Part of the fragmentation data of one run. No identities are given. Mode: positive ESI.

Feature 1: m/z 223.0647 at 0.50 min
m/z 82.0082   264, 87.9826   260, 88.9396   284, 95.9972   269, 114.0376   310, 114.9278   263, 125.9734   277, 135.9655   257, 179.8627   289, 223.0643   999.

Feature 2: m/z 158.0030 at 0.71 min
m/z 97.0071   179, 106.9915   170, 125.0021   999, 130.0072   31, 134.9722   23, 143.0128   25, 148.0178   65, 158.0026   92.

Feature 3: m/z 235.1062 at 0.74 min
m/z 111.0533   175, 113.9635   65, 131.9740   109, 151.0387   495, 154.9901   22, 207.0531   13, 211.9298   18, 229.9271   31, 235.1057   999.

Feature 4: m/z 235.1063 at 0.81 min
m/z 111.0533   167, 113.9637   40, 131.9742   70, 151.0388   481, 207.0533   10, 229.9254   30, 235.1059   999.

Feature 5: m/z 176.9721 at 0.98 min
m/z 86.0487   92, 128.9501   74, 130.9817   128, 146.9601   72, 149.0119   768, 149.0230   192, 153.9371   391, 153.9975   228, 167.0224   999, 171.9466   100.

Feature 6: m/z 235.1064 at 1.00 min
m/z 111.0533   147, 113.9630   32, 131.9740   48, 151.0387   435, 163.0282   18, 207.0299   23, 207.0543   89, 225.0635   22, 229.9260   21, 235.1058   999.

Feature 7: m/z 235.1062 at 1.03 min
m/z 111.0532   171, 113.9631   30, 131.9740   41, 151.0385   464, 207.0296   9, 207.0542   30, 229.9269   15, 235.1055   999.

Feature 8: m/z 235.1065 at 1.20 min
m/z 111.0533   174, 113.9634   22, 131.9741   45, 151.0387   452, 207.0536   13, 229.9278   15, 235.1058   999.

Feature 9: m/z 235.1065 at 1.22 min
m/z 111.0534   161, 113.9636   24, 131.9744   40, 151.0389   440, 207.0549   10, 229.9270   27, 235.1060   999.

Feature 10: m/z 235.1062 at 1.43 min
m/z 111.0533   177, 113.9637   18, 131.9739   31, 151.0387   450, 207.0542   14, 229.9275   18, 235.1057   999.

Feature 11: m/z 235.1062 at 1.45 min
m/z 111.0533   150, 113.9631   15, 119.8809   9, 131.9740   28, 151.0386   446, 207.0533   16, 229.9269   19, 235.1057   999.

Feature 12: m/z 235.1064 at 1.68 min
m/z 111.0532   165, 113.9636   14, 131.9738   24, 151.0387   448, 207.0310   20, 207.0532   10, 229.9263   28, 235.1057   999.

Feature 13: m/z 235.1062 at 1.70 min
m/z 111.0532   149, 113.9640   15, 131.9742   22, 148.9889   11, 151.0386   476, 207.0316   17, 229.9282   14, 235.1056   999.

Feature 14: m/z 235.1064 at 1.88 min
m/z 111.0534   154, 113.9632   15, 131.9740   26, 151.0388   461, 229.9281   19, 235.1059   999.

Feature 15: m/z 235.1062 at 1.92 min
m/z 111.0533   169, 113.9633   15, 131.9740   35, 151.0387   491, 207.0538   15, 211.9291   10, 229.9281   17, 235.1056   999.

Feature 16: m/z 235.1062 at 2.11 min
m/z 111.0532   170, 131.9742   25, 151.0386   487, 207.0315   18, 207.0537   12, 229.9275   20, 235.1055   999.

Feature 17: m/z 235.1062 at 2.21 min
m/z 111.0532   167, 113.9635   12, 131.9736   22, 151.0386   492, 229.9264   17, 235.1056   999.

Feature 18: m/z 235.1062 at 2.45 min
m/z 111.0533   179, 113.9631   14, 131.9741   25, 151.0386   486, 207.0526   12, 229.9284   26, 235.1056   999.

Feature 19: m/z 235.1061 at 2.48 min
m/z 111.0532   172, 113.9633   12, 131.9738   16, 151.0386   506, 207.0541   17, 229.9262   18, 235.1056   999.

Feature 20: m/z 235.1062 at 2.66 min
m/z 111.0533   186, 131.9739   22, 151.0387   463, 229.9274   18, 235.1057   999.

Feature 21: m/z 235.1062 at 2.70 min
m/z 111.0533   179, 113.9636   19, 131.9743   18, 151.0388   463, 229.9283   22, 235.1059   999.

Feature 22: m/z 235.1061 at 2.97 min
m/z 111.0533   156, 113.9639   12, 131.9746   21, 151.0387   472, 207.0556   14, 229.9286   13, 235.1059   999.

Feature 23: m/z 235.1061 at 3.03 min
m/z 86.0965   17, 111.0533   173, 131.9737   25, 151.0387   495, 207.0539   17, 229.9261   12, 235.1058   999.

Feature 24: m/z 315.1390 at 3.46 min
m/z 127.1304   88, 149.1124   45, 154.1081   41, 170.0854   112, 171.1202   309, 193.1021   999, 315.1385   707.

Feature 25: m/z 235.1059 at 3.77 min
m/z 111.0531   196, 131.9736   15, 151.0384   517, 229.9272   15, 235.1058   999.

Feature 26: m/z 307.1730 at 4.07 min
m/z 185.1364   999, 186.1397   80, 307.1731   784.

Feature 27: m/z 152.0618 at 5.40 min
m/z 103.0539   8, 127.0543   6, 145.0646   14, 146.0681   8, 150.0464   9, 152.0618   999.

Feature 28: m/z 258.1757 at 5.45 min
m/z 74.0247   32, 129.0540   60, 164.1797   33, 167.0848   361, 168.0885   667, 169.0918   999, 197.0208   32, 203.0215   33, 203.0559   48, 221.0329   62.

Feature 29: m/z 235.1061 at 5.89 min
m/z 83.0397   11, 111.0533   166, 118.1483   10, 131.9744   11, 151.0387   475, 152.0188   11, 177.8749   11, 186.9629   12, 229.9267   11, 235.1054   999.

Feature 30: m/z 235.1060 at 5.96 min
m/z 59.9313   11, 100.0815   11, 111.0531   150, 140.0974   11, 151.0386   485, 191.0995   11, 229.9287   27, 235.1069   999.

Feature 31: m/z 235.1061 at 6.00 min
m/z 73.0415   12, 111.0532   175, 151.0387   517, 152.8410   11, 155.9279   11, 185.2051   12, 207.0549   23, 217.7573   11, 229.9269   14, 235.1061   999.

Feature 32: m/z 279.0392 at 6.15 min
m/z 55.9260   160, 67.9784   145, 103.1120   150, 105.1336   147, 145.1573   162, 146.8431   149, 185.0205   155, 221.1152   390, 269.7434   169, 279.0392   999.

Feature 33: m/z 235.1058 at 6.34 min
m/z 58.0353   12, 68.9846   11, 94.0484   12, 111.0531   166, 147.1149   13, 151.0386   493, 201.9156   13, 207.0522   12, 229.9268   22, 235.1058   999.

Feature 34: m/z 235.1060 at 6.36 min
m/z 53.0451   11, 80.0639   11, 97.0329   9, 111.0531   180, 136.9023   11, 151.0385   449, 158.8875   11, 185.0163   13, 229.9280   18, 235.1059   999.

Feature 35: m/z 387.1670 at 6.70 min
m/z 55.9953   43, 64.9835   43, 102.8565   43, 115.1163   50, 183.0619   43, 294.2383   45, 305.1345   243, 332.2337   43, 376.1304   46, 387.1670   999.

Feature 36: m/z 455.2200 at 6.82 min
m/z 65.0705   17, 88.8684   16, 100.9503   17, 115.0469   15, 189.1113   19, 190.1490   15, 211.0933   212, 245.1388   63, 267.1196   243, 455.2235   999.

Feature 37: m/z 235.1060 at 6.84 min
m/z 72.0338   11, 111.0532   171, 116.0251   10, 149.1867   12, 151.0387   434, 173.1662   11, 235.1058   999.

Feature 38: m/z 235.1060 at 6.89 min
m/z 111.0532   181, 119.0820   10, 140.0381   11, 151.0386   482, 235.1060   999.

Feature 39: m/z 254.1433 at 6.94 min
m/z 198.0803   939, 254.1427   999.

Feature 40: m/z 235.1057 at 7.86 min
m/z 54.0636   10, 65.0980   13, 83.9245   13, 83.9287   13, 111.0533   136, 145.8221   12, 151.0388   447, 158.8186   13, 170.8991   11, 235.1061   999.

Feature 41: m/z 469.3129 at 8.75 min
m/z 53.9592   12, 150.0235   15, 169.9612   13, 215.0879   30, 221.1499   14, 259.1146   304, 336.8514   16, 387.1187   33, 433.0623   32, 469.3126   999.

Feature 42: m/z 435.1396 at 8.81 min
m/z 209.2011   36, 351.0669   49, 367.7332   42, 369.0783   129, 389.1074   250, 394.1110   121, 407.1184   929, 412.1231   999, 430.1345   901, 435.1420   118.

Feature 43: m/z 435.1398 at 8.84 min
m/z 174.8091   37, 263.1601   45, 351.0721   65, 369.0810   159, 389.1065   264, 394.1109   96, 407.1176   999, 412.1228   901, 430.1339   882, 435.1384   86.

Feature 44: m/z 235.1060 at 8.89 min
m/z 111.0534   220, 151.0389   539, 152.0421   28, 235.1059   999.

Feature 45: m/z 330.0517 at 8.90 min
m/z 289.0237   46, 307.0353   958, 308.0380   52, 325.0458   999, 326.0486   53, 330.0510   160.

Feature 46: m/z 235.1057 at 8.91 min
m/z 111.0534   160, 151.0389   442, 235.1059   999.

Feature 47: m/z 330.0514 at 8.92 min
m/z 289.0237   37, 307.0349   622, 325.0455   999, 330.0508   115.

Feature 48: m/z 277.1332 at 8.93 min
m/z 83.0465   16, 104.0878   19, 124.9597   18, 130.0538   15, 149.0424   17, 208.1702   15, 235.0992   25, 246.9156   17, 259.1144   107, 277.1335   999.

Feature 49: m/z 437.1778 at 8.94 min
m/z 205.0521   57, 233.0832   88, 247.0992   80, 334.1671   367, 352.1782   69, 391.1086   53, 396.1100   87, 409.1174   208, 414.1234   515, 432.1338   999.

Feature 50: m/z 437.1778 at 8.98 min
m/z 218.0604   101, 219.0678   256, 232.0755   270, 233.0828   204, 246.0904   84, 334.1669   132, 391.1067   108, 409.1179   546, 414.1237   444, 432.1342   999.

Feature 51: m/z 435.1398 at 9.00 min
m/z 351.0700   25, 367.0657   24, 369.0815   98, 371.0952   26, 389.1074   244, 394.1109   52, 407.1183   999, 412.1233   540, 430.1341   426, 435.1397   51.

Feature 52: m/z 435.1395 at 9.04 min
m/z 182.0481   24, 367.0619   24, 369.0815   96, 375.2489   26, 389.1066   188, 394.1122   40, 407.1173   999, 412.1225   549, 430.1338   459, 435.1339   34.

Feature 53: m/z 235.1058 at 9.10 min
m/z 111.0533   161, 151.0387   463, 235.1057   999.

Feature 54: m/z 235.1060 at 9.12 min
m/z 111.0533   160, 151.0387   454, 235.1056   999.

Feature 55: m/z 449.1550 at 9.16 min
m/z 65.9810   47, 301.2389   46, 327.0349   70, 383.0930   80, 403.1225   131, 408.1287   125, 421.1333   740, 426.1381   999, 444.1481   886, 449.1501   104.

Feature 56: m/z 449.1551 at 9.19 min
m/z 335.9910   40, 365.0824   56, 379.0830   42, 383.0990   142, 403.1212   200, 408.1284   90, 421.1333   944, 426.1380   999, 444.1490   960, 449.1528   68.

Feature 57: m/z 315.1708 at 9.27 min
m/z 114.9613   41, 153.1024   40, 154.1085   481, 155.1123   35, 170.0857   902, 171.0894   62, 181.0867   24, 186.1649   43, 315.1711   999.

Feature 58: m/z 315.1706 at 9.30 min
m/z 114.9611   38, 153.1022   40, 154.1083   439, 155.1120   33, 170.0854   819, 171.0890   62, 181.0866   21, 186.1647   38, 315.1705   999.

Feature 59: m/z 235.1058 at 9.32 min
m/z 111.0533   156, 151.0388   465, 235.1058   999.

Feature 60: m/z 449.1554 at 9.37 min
m/z 365.0872   30, 383.0965   111, 385.1107   35, 403.1223   246, 408.1269   126, 421.1337   967, 426.1390   999, 439.1451   21, 444.1497   835, 449.1541   134.

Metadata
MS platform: LTQ Orbitrap Elite
Study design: Coastal water and aerosol samples were collected near a sewage-polluted river mouth and at a reference site to test whether coastal water pollution transfers to air in sea spray aerosol. Non-targeted LC-MS/MS was used to find chemical links between polluted water and aerosol.
Run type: blank
Study: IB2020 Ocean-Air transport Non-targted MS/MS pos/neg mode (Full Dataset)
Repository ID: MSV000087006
